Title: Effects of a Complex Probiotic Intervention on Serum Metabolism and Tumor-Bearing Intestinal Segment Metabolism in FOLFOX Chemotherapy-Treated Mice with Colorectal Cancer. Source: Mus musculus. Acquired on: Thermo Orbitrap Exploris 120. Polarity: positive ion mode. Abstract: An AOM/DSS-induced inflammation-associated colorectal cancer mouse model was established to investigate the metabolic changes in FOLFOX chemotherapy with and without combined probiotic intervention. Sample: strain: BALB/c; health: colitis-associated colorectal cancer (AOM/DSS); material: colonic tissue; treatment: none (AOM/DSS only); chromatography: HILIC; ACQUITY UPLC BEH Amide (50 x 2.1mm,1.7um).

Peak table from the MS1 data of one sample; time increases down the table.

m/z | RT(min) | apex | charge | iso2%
156.102 | 2.83 | 2.7e5 | - | -
711.563 | 2.83 | 2.4e5 | - | -
781.058 | 2.83 | 2.3e5 | - | -
906.073 | 2.83 | 2.3e5 | - | -
87.055 | 2.83 | 2.0e5 | - | -
231.045 | 2.83 | 2.0e5 | - | -
843.566 | 2.83 | 1.9e5 | 1 | -
657.041 | 2.83 | 1.8e5 | - | -
835.578 | 2.83 | 1.6e5 | - | -
648.557 | 2.83 | 1.4e5 | - | -
961.591 | 2.83 | 1.3e5 | - | -
155.118 | 2.83 | 9.1e4 | - | -
523.047 | 2.84 | 1.5e6 | 1 | -
314.032 | 2.84 | 1.4e6 | - | -
330.010 | 2.84 | 1.2e6 | - | -
84.081 | 2.84 | 1.2e6 | 1 | -
102.037 | 2.84 | 1.1e6 | - | -
148.004 | 2.84 | 1.1e6 | - | -
539.020 | 2.84 | 1.0e6 | 1 | 25
664.030 | 2.84 | 6.1e5 | 1 | -
650.049 | 2.84 | 4.1e5 | - | -
314.136 | 2.84 | 4.0e5 | - | -
525.034 | 2.84 | 2.8e5 | - | -
232.042 | 2.84 | 2.7e5 | - | -
92.016 | 2.84 | 1.9e5 | - | -
190.018 | 2.84 | 1.8e5 | - | -
406.009 | 2.84 | 1.6e5 | - | -
594.533 | 2.84 | 1.5e5 | - | -
343.502 | 2.84 | 1.4e5 | - | -
469.515 | 2.84 | 1.1e5 | - | -
532.022 | 2.84 | 1.0e5 | - | -
145.097 | 2.84 | 1.0e5 | - | -
398.033 | 2.85 | 1.4e6 | 1 | 11
273.006 | 2.85 | 7.1e5 | 1 | 22
795.053 | 2.85 | 2.2e5 | - | -
811.025 | 2.85 | 2.1e5 | - | -
686.009 | 2.85 | 2.1e5 | - | -
276.101 | 2.85 | 2.0e5 | - | -
667.033 | 2.85 | 1.3e5 | - | -
545.015 | 2.85 | 1.2e5 | - | -
